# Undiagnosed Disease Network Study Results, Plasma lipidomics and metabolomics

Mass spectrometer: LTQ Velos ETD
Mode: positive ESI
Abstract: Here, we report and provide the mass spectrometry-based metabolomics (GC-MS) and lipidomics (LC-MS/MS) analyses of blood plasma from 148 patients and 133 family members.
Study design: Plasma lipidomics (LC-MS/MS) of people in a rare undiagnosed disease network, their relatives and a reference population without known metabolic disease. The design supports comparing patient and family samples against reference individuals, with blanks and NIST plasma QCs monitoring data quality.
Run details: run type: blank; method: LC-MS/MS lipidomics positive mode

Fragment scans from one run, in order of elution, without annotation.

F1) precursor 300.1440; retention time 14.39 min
{"mz": [283.1534, 282.2351, 241.0887, 258.2481, 262.7652, 167.9485, 114.1175, 141.1582, 112.0632, 259.1006, 212.0832, 113.1105, 161.0131, 256.0111, 187.0034, 209.1315, 153.0711, 224.0942, 272.2732, 182.1746, 148.8706, 108.9770, 277.1640, 127.0613], "I": [100, 61, 59, 31, 28, 17, 16, 15, 14, 14, 13, 13, 13, 12, 11, 10, 10, 9, 9, 8, 7, 5, 4, 4]}

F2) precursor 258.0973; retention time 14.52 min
{"mz": [241.2139, 240.1357, 222.1282, 199.1846, 183.9666, 223.1464, 185.1415, 141.0785, 149.1041, 132.1387, 128.0990, 156.1525, 216.2031, 189.8555, 167.9656, 207.1338, 199.9389, 201.0349, 158.2083, 112.0600, 186.0248, 230.2274, 215.1842, 238.8591, 242.0414, 170.9295, 214.0912], "I": [100, 56, 35, 25, 13, 12, 11, 10, 10, 9, 8, 8, 8, 7, 6, 6, 6, 6, 6, 5, 5, 5, 5, 5, 4, 4, 4]}

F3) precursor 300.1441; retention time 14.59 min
{"mz": [283.1958, 282.2608, 215.0004, 168.0974, 240.1876, 237.2081, 183.0910, 271.2878, 186.1052, 223.1985, 212.1734, 226.1289, 242.1635, 265.2825, 90.0245, 111.1384, 258.0304, 241.1370, 170.0711, 267.9937, 158.1039, 152.0734, 82.0978, 210.1531, 134.0303], "I": [100, 88, 76, 56, 54, 53, 52, 34, 31, 31, 27, 22, 20, 19, 18, 14, 12, 12, 10, 9, 9, 8, 8, 8, 5]}

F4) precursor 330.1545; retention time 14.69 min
{"mz": [207.0949, 313.1677, 312.3713, 268.2049, 272.2029, 186.0783, 270.1151, 145.0014, 269.2710, 255.2032, 311.3121, 289.1053, 244.9948, 258.2443, 209.0279, 285.2670, 187.1349, 295.1911, 240.2757, 242.1333], "I": [100, 28, 26, 24, 22, 19, 16, 15, 11, 9, 8, 8, 7, 7, 6, 5, 5, 5, 4, 4]}

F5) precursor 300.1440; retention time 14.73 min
{"mz": [283.2376, 168.2110, 244.1086, 209.1483, 237.1499, 124.0337, 254.2813, 153.0963, 276.8031, 171.1536, 165.1537, 83.0342, 114.0918, 169.0664, 177.0919, 269.0882, 200.2094, 258.1045, 266.2998, 240.2321, 253.1707, 123.0974, 100.0633], "I": [100, 25, 16, 15, 14, 14, 13, 12, 11, 9, 9, 6, 6, 6, 6, 6, 5, 5, 5, 5, 4, 4, 4]}

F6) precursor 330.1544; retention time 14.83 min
{"mz": [207.0634, 186.1410, 313.2072, 272.1390, 269.2935, 312.2126, 270.2447, 258.2550, 271.1438, 256.2535, 294.3483, 245.0502, 187.1016], "I": [100, 30, 22, 13, 11, 11, 10, 8, 6, 6, 5, 5, 4]}

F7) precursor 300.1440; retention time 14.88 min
{"mz": [283.2747, 282.3290, 215.1473, 270.2220, 212.9610, 281.1465, 272.2143, 200.2451, 242.0734, 123.0644, 208.1121, 107.9068, 241.1607, 256.2107], "I": [100, 35, 19, 15, 10, 10, 8, 7, 7, 6, 6, 5, 5, 5]}

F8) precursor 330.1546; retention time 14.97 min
{"mz": [207.1582, 186.0057, 313.1643, 268.3120, 311.7380, 272.1507, 145.1338, 256.1693, 245.1175, 258.1053, 288.2244, 297.2555, 165.1228, 289.1427, 103.0952, 188.1226, 181.8679, 187.0666], "I": [100, 47, 40, 28, 21, 18, 12, 10, 9, 9, 7, 7, 7, 6, 5, 5, 5, 4]}

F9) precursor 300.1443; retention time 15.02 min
{"mz": [283.1208, 170.0764, 282.3004, 240.2059, 107.1254, 106.0220, 257.9196, 227.1862, 152.0219, 254.0930, 80.8973, 168.0016, 241.1057, 286.3565, 237.2673, 113.9048, 201.1435, 183.0829, 124.9945, 272.3344, 149.1803, 72.0361, 209.7634, 259.0410, 111.9651, 236.2447], "I": [100, 30, 29, 22, 21, 14, 13, 12, 12, 12, 11, 10, 10, 10, 9, 9, 8, 7, 6, 5, 5, 5, 5, 5, 4, 4]}

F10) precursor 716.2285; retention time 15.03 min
{"mz": [355.0697, 237.0793, 341.0172, 359.0283, 281.0511, 285.0095, 299.0616, 429.0883, 223.0634, 266.9992, 149.0448, 225.0427, 221.0830, 371.1015], "I": [100, 63, 46, 31, 24, 23, 19, 15, 13, 12, 11, 10, 6, 5]}

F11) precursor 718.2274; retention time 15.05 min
{"mz": [357.0672, 237.0795, 355.0693, 356.0704, 343.0145, 239.0757, 361.0265, 285.0102, 341.0177, 342.0194, 359.0276, 281.0506, 238.0790, 299.0607, 267.0006, 225.0431, 287.0069, 283.0477, 360.0278, 223.0639, 431.0848, 149.0446, 429.0897, 286.0085, 484.9022, 301.0517, 474.6653, 397.1937, 284.9771, 145.9980], "I": [100, 82, 80, 48, 38, 36, 33, 29, 26, 25, 25, 24, 23, 20, 18, 18, 17, 16, 15, 14, 13, 10, 9, 9, 8, 8, 7, 6, 6, 5]}

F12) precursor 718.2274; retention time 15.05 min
{"mz": [431.0089, 669.1054, 683.1799, 428.9991, 430.0311, 447.0524, 668.4262, 373.0302, 445.1688, 357.0060, 371.0345, 355.0435, 446.1075, 652.8651, 356.0467, 372.0879, 280.9768, 296.9747, 667.6234, 341.0926, 521.1129, 657.6646, 666.6939, 343.0979, 700.5103, 223.0126], "I": [100, 79, 68, 50, 40, 37, 20, 19, 19, 17, 16, 15, 15, 14, 10, 9, 5, 5, 5, 5, 5, 5, 4, 4, 4, 4]}

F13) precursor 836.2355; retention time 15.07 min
{"mz": [355.0333, 503.1496, 429.0763, 577.0736, 281.0086, 818.5679, 371.1698, 799.2368, 445.0472, 340.9706, 751.0038, 267.0457, 798.4347, 801.1177, 299.1809, 817.7166], "I": [100, 38, 37, 27, 25, 15, 14, 12, 10, 9, 8, 8, 8, 7, 5, 4]}

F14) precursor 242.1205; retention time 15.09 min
{"mz": [224.1712, 182.2130, 225.1324, 213.9674, 98.0897, 183.2096, 139.1741, 196.0821, 206.2119, 154.1649, 172.1906, 166.1504, 196.9937, 185.2057, 200.1063, 200.9305, 164.1938, 195.1729, 80.9141, 111.0583, 199.2505, 108.9937, 156.1894, 158.0229], "I": [100, 60, 55, 23, 21, 21, 17, 15, 13, 13, 9, 8, 8, 8, 7, 7, 7, 6, 6, 6, 5, 5, 4, 4]}

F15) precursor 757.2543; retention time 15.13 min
{"mz": [739.3124, 696.9912, 672.2469, 738.3791, 620.9153, 695.6601, 673.0884, 740.0989, 674.9911, 651.2466, 417.2672, 671.2701, 699.3840, 704.5380, 572.3919, 631.5879, 721.3040, 723.4666, 638.2665, 639.8810, 567.3698, 325.2039, 681.4388, 697.7487, 331.1820, 669.7494, 584.2813, 571.6429, 385.0807, 526.1920, 611.5542, 253.2210, 513.3007, 678.1915, 437.2740, 627.3694], "I": [100, 86, 62, 48, 39, 38, 36, 28, 28, 27, 27, 23, 22, 22, 21, 21, 19, 18, 17, 17, 17, 16, 16, 15, 15, 15, 15, 14, 14, 13, 13, 13, 13, 13, 13, 12]}

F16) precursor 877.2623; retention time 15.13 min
{"mz": [133.0846, 189.0631, 129.1028, 591.1251, 233.9230, 659.9263, 574.3983, 335.9164, 570.9449, 169.2206, 360.9550], "I": [100, 54, 46, 44, 43, 43, 42, 42, 40, 40, 38]}

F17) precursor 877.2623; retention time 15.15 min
{"mz": [859.6519, 860.5987, 858.6991, 791.9471, 817.8270, 789.4691, 635.5015, 841.1149, 577.7676, 800.6203, 854.7745, 816.0907, 741.3283, 759.5208, 753.4739, 814.4780, 865.9467, 390.3021, 816.8552, 820.5087, 819.4281, 578.9690, 309.3368, 683.3296, 865.2887, 617.4188, 663.0046, 740.0907, 848.4794, 645.6953, 792.7051, 813.0914, 648.5747, 790.4305, 659.3964, 761.3884], "I": [100, 32, 30, 24, 23, 19, 13, 11, 9, 9, 9, 8, 8, 7, 7, 7, 6, 6, 6, 6, 6, 6, 6, 6, 6, 6, 5, 5, 5, 5, 5, 5, 5, 5, 5, 5]}

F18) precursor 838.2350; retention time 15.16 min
{"mz": [355.0908, 357.1017, 819.6888, 791.6385, 356.1516, 281.1494, 579.1528, 505.1150, 820.5298, 371.1957, 503.2631, 761.6437, 431.0203, 504.1697, 429.0362, 780.4116, 803.1551, 801.0490, 790.0876, 299.8474, 795.8470, 564.3192, 802.0162, 752.5748, 520.1670, 753.9631, 312.1062, 607.7616, 778.5879, 428.1531, 777.8569, 341.0436, 763.7164, 447.1664, 577.4892, 316.3410], "I": [100, 83, 46, 41, 40, 39, 38, 26, 25, 25, 24, 21, 21, 21, 20, 17, 16, 16, 16, 16, 15, 14, 13, 13, 12, 12, 11, 10, 10, 10, 10, 10, 10, 10, 10, 10]}

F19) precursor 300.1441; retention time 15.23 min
{"mz": [282.1095, 283.1992, 254.1571, 163.0448, 256.2599, 151.1158, 265.2904, 236.9789, 249.2316, 110.1346, 136.9568, 222.2089, 167.1622, 240.2911, 106.1107, 200.0712, 164.0227, 156.9994, 121.0100, 164.9997, 241.9681, 168.1575, 237.8547], "I": [100, 87, 22, 17, 16, 14, 13, 12, 12, 11, 10, 10, 9, 9, 8, 7, 7, 7, 6, 6, 5, 5, 4]}

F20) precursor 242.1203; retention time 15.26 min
{"mz": [224.1929, 182.0621, 225.1513, 184.0451, 126.0631, 182.9815, 152.1543, 106.0923, 181.2324, 196.2264, 130.0706, 206.1702, 144.0220, 200.0841, 226.1269, 100.1370], "I": [100, 53, 42, 21, 16, 14, 13, 9, 8, 8, 7, 7, 7, 6, 5, 4]}

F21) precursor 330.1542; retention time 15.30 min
{"mz": [207.1879, 186.0824, 313.2158, 268.3240, 312.1891, 272.1732, 271.3370, 311.3277, 145.1288, 187.0996, 273.0735, 206.0981, 256.1930, 294.1461, 242.1235, 196.1143], "I": [100, 36, 28, 27, 9, 8, 8, 8, 8, 7, 6, 6, 5, 5, 4, 4]}

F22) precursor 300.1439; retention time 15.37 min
{"mz": [283.1909, 281.9613, 240.2093, 259.0136, 182.0792, 258.1561, 123.1129, 156.1200, 105.9708, 225.1022, 192.0914, 254.2229, 137.0467, 210.0264, 264.1447, 227.9484, 223.0726, 242.2117, 155.0660], "I": [100, 62, 61, 26, 26, 16, 14, 11, 10, 10, 9, 8, 7, 7, 6, 6, 5, 5, 4]}

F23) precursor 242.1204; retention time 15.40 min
{"mz": [224.2281, 182.1431, 225.1022, 183.1438, 143.0855, 141.0249, 200.1636, 207.1196, 180.0271, 214.0687, 196.1334, 113.1337, 206.1513, 147.1841, 184.0821], "I": [100, 60, 34, 15, 14, 14, 13, 12, 9, 9, 7, 5, 5, 4, 4]}

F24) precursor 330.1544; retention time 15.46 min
{"mz": [207.0914, 186.0787, 268.2342, 313.2383, 312.1750, 144.9798, 254.0732, 270.3368, 295.1847, 269.3192, 289.0634, 206.1493, 258.1721, 311.3154, 285.0559, 272.3044], "I": [100, 32, 22, 20, 15, 12, 9, 8, 6, 6, 6, 5, 5, 5, 5, 4]}

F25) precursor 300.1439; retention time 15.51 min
{"mz": [283.1609, 282.1706, 240.0526, 265.1294, 244.9914, 168.0831, 241.0546, 222.1343, 81.0165, 272.3346, 191.1131, 263.7701, 258.0077, 184.0225, 270.3123, 175.1877, 152.1906, 168.8724, 271.1836, 197.1132, 144.8860, 226.2075, 258.9731, 138.0376, 154.9786, 205.2441], "I": [100, 88, 25, 21, 19, 15, 14, 14, 13, 13, 10, 9, 9, 8, 7, 6, 6, 6, 6, 5, 5, 5, 5, 5, 5, 4]}

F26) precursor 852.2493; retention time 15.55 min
{"mz": [817.0855, 355.0417, 357.0459, 356.0414, 815.9802, 431.1196, 373.0262, 505.1334, 445.0554, 447.0764, 281.0005, 371.0681, 429.0506, 503.0217, 372.0782, 430.0764, 579.1120, 446.0764, 341.0123, 299.0462, 267.0536, 504.0714, 283.0974, 521.1459, 342.9772, 282.1087], "I": [100, 45, 29, 19, 15, 13, 12, 12, 12, 12, 11, 10, 9, 8, 7, 7, 7, 7, 5, 5, 5, 5, 5, 5, 4, 4]}

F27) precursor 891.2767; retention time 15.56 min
{"mz": [873.6762, 805.6943, 832.9003, 872.7649, 774.6182, 806.4874, 770.5622, 831.4597, 795.1212, 848.9496, 754.7065, 830.4967, 500.1763, 705.5551, 253.1244, 647.3892, 495.9739, 847.2315, 545.7165, 519.1031, 673.3727, 587.1686, 855.6591, 809.6275, 445.3001, 669.2728, 569.1722, 557.5450, 384.2513, 775.6754, 850.2764, 425.2756, 538.4182, 436.2377, 532.5061, 210.1257], "I": [100, 71, 63, 58, 53, 44, 40, 37, 36, 35, 34, 32, 27, 26, 26, 26, 25, 24, 24, 23, 23, 22, 22, 21, 21, 20, 19, 19, 18, 18, 18, 18, 18, 18, 17, 17]}

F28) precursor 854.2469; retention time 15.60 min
{"mz": [819.1061, 357.0369, 356.0650, 818.0858, 355.0858, 447.1329, 358.0334, 431.0518, 505.1765, 373.0611, 507.0615, 506.0727, 359.1027, 433.1420, 432.1045, 283.0909, 448.1652, 372.0700, 579.0798, 281.0450, 449.1154, 266.9614, 581.0388, 430.1138, 299.0440, 371.2230], "I": [100, 43, 26, 20, 20, 15, 14, 11, 11, 11, 11, 10, 9, 9, 9, 6, 6, 6, 6, 6, 5, 5, 5, 4, 4, 4]}

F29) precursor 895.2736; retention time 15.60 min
{"mz": [450.9881, 728.9358, 877.5432, 723.1691, 836.1235, 450.0438, 701.3177, 353.2060, 603.3627, 758.9708, 693.5707, 542.3723, 664.3575, 811.0005, 868.9628, 748.1172, 386.1173, 779.3905, 459.1412, 658.5907, 560.4479, 760.7112, 853.7158, 673.0321, 448.9686, 878.8935, 697.3522, 545.0240, 858.9840, 467.2009, 317.2318, 705.3055, 329.1941, 867.0596, 225.0563, 280.7110], "I": [100, 92, 73, 71, 63, 52, 50, 50, 50, 46, 40, 38, 38, 37, 37, 35, 34, 32, 32, 29, 27, 26, 22, 22, 20, 20, 19, 19, 18, 17, 16, 13, 10, 10, 9, 7]}

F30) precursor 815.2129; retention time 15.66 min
{"mz": [796.4631, 797.4227, 729.9329, 355.0472, 798.3015, 741.5090, 671.4124, 723.0987, 621.7484, 443.2542, 757.2110, 779.8268, 717.5042, 758.5356, 777.0216, 279.1289, 543.3293, 770.9824, 694.8364, 556.8909, 411.3715, 649.1105, 513.7123, 577.0906, 570.2507, 479.3528, 730.8334, 755.5969, 569.2947, 550.9474, 727.4155, 555.4120, 393.0884, 677.9182, 779.1527, 793.9140], "I": [100, 79, 47, 25, 21, 18, 17, 16, 13, 13, 12, 12, 11, 11, 11, 10, 10, 10, 9, 9, 9, 8, 8, 8, 8, 8, 7, 7, 7, 7, 6, 6, 6, 6, 6, 5]}

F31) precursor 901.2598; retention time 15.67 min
{"mz": [882.8370, 841.0529, 815.1053, 843.2791, 727.5537, 865.4429, 841.7374, 883.7526, 844.2698, 816.6382, 593.2598, 685.4788, 893.1234, 771.1841, 815.8931, 765.2355, 838.2484, 445.2657, 757.4725, 847.8796, 407.1825, 851.6201, 429.1035, 839.0257, 343.1913, 699.3943, 683.6764, 545.0756, 597.4601, 621.2009, 373.2620, 646.4338, 863.5972, 813.5212, 710.4318, 427.1576], "I": [100, 97, 96, 86, 83, 79, 73, 64, 47, 46, 39, 38, 37, 37, 35, 34, 33, 32, 31, 29, 29, 28, 27, 27, 27, 26, 25, 24, 24, 24, 23, 23, 23, 23, 23, 23]}

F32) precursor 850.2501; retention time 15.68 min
{"mz": [355.0697, 341.0167, 359.0289, 281.0505, 299.0622, 285.0102, 266.9984, 223.0648, 149.0447, 429.0810, 225.0451, 819.3963, 353.8063, 234.0160, 148.1287, 439.0415, 193.1189, 822.8245, 111.9236, 259.7186, 453.7448], "I": [100, 42, 28, 27, 23, 21, 15, 14, 12, 9, 8, 7, 7, 6, 6, 6, 6, 6, 5, 5, 5]}

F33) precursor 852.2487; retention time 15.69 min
{"mz": [817.2630, 816.5601, 354.9799, 357.0769, 356.0656, 431.0886, 445.2268, 371.2215, 505.1215, 429.0621, 281.0099, 372.9877, 372.0548, 446.9850, 503.0573, 521.0364, 430.0887, 283.1118, 446.1844, 579.0289, 504.0396, 342.9376, 341.0508, 297.1223, 221.1543, 814.7996, 299.1476, 519.1080, 519.9756, 577.0449, 282.0309, 251.0397], "I": [100, 75, 68, 46, 41, 23, 18, 18, 17, 16, 16, 15, 15, 13, 13, 12, 12, 11, 11, 8, 7, 7, 6, 6, 5, 5, 5, 5, 4, 4, 4, 4]}

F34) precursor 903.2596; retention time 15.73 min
{"mz": [885.5259, 818.5930, 773.3068, 275.2386, 884.5472, 845.6813, 335.1752, 767.2736, 789.0887, 803.8251, 680.5503, 720.2604, 857.7666, 817.5397, 251.0715, 867.1521, 843.5577, 878.6898, 839.6078, 602.7422, 674.5692, 527.0746, 844.5097, 865.1304, 788.2806, 731.7604, 356.1625, 700.4606, 783.6931, 681.5783, 887.1276, 625.6506, 840.3753, 703.5858, 555.1392, 798.9340], "I": [100, 58, 44, 41, 39, 37, 36, 34, 24, 23, 22, 22, 21, 21, 20, 19, 19, 18, 18, 18, 18, 17, 17, 16, 15, 15, 13, 12, 12, 11, 10, 9, 9, 9, 8, 8]}

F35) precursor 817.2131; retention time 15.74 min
{"mz": [799.7043, 782.1353, 798.8301, 757.9111, 756.9323, 354.2017, 800.8284, 357.1692, 781.1415, 680.8190, 740.2287, 759.4124, 695.7792, 679.7140, 659.0812, 732.3262, 343.1634, 685.6238, 371.1113, 787.4639, 694.7391, 268.2554, 742.6347, 356.1310, 353.1476, 773.6979, 613.5399, 732.9777, 724.9028, 372.2275, 715.7875, 309.2918, 589.6951, 713.8014, 547.3652, 503.2113], "I": [100, 64, 58, 42, 29, 23, 23, 21, 16, 16, 15, 13, 11, 10, 10, 9, 9, 8, 8, 7, 7, 7, 7, 7, 6, 6, 6, 6, 6, 5, 5, 5, 5, 5, 5, 5]}

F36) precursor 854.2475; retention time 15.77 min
{"mz": [819.0058, 357.0036, 358.1008, 355.0680, 373.2001, 449.0339, 356.1004, 505.0681, 282.7783, 447.2076, 507.0889, 817.2128, 446.2939, 371.2059, 430.0668, 372.1150, 431.0663, 375.0015, 359.0537, 503.1328, 373.9729, 448.0779, 433.0533, 432.1201, 415.3918, 343.1002], "I": [100, 37, 18, 16, 12, 11, 11, 10, 9, 9, 8, 8, 8, 7, 7, 7, 6, 6, 6, 6, 5, 5, 5, 5, 4, 4]}

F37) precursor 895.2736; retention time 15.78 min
{"mz": [810.0840, 607.2072, 878.2776, 617.0601, 707.3861, 832.2062, 837.7021, 760.0405, 757.9322, 835.9169, 356.9687, 765.6161, 661.2509, 876.6821, 364.2879, 449.8922, 713.2975, 727.3494, 777.3364, 717.6579, 520.5711, 857.5220, 566.9113, 804.8262, 340.8937, 864.2001, 612.8470, 833.3114, 710.3602, 355.1197, 701.2711, 326.7878, 694.2576, 879.0401, 540.5877], "I": [100, 55, 47, 44, 37, 34, 33, 32, 32, 30, 28, 28, 24, 23, 22, 22, 21, 21, 20, 19, 16, 16, 13, 12, 11, 11, 10, 10, 9, 9, 8, 7, 6, 5, 4]}

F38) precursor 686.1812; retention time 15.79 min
{"mz": [355.0701, 223.0639, 281.0514, 299.0619, 285.0098, 429.0887, 225.0430, 341.0179, 359.0287, 266.9991, 297.0825, 207.0324, 371.1014], "I": [100, 50, 43, 29, 18, 17, 15, 14, 10, 8, 6, 6, 5]}

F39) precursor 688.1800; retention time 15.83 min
{"mz": [357.0674, 355.0698, 223.0637, 281.0511, 356.0705, 299.0609, 283.0481, 225.0569, 301.0590, 285.0096, 431.0875, 224.0640, 282.0519, 300.0625, 343.0151, 341.0166, 287.0071, 361.0257, 266.9991, 286.0090, 429.0888, 359.0288, 207.0329, 227.0393, 297.0815, 226.0426, 342.0170, 430.0887, 371.0989, 373.1000, 149.0448, 360.0281], "I": [100, 79, 74, 47, 44, 30, 28, 26, 22, 20, 19, 18, 15, 14, 12, 10, 10, 10, 9, 9, 8, 8, 6, 5, 5, 5, 5, 5, 4, 4, 4, 4]}

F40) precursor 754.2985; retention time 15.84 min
{"mz": [354.9775, 592.9462, 371.0254, 577.0898], "I": [100, 96, 14, 7]}
